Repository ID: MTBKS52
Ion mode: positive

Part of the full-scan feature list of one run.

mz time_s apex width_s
536.511 1002 3.7e1 5
621.618 1002 3.3e1 20
658.630 1002 3.2e1 6
635.629 1002 3.1e1 5
639.648 1002 2.5e1 10
515.360 1002 2.5e1 8
692.714 1002 2.5e1 9
520.484 1002 2.0e1 4
718.721 1002 1.9e1 5
478.425 1002 1.4e1 4
173.084 1002 1.0e1 5
510.501 1003 3.0e1 5
551.534 1003 2.8e1 7
668.633 1003 2.2e1 5
601.534 1003 1.8e1 8
217.106 1003 1.8e1 4
569.463 1003 1.7e1 4
575.412 1003 1.7e1 5
554.444 1003 1.3e1 4
331.209 1003 1.2e1 6
648.647 1003 4.4e1 4
441.307 1003 3.2e1 4
574.533 1003 3.1e1 6
666.695 1003 2.8e1 3
680.699 1003 2.1e1 5
567.565 1004 3.2e1 11
678.701 1004 3.1e1 4
215.125 1004 3.1e1 8
508.475 1004 2.7e1 4
569.592 1004 2.6e1 3
573.505 1004 2.3e1 9
702.686 1004 2.2e1 3
103.956 1004 2.0e1 8
525.521 1004 1.8e1 9
472.347 1004 1.1e1 5
538.526 1004 3.9e1 4
607.594 1004 3.8e1 5
554.569 1004 3.6e1 5
591.559 1004 3.0e1 3
656.604 1004 2.8e1 8
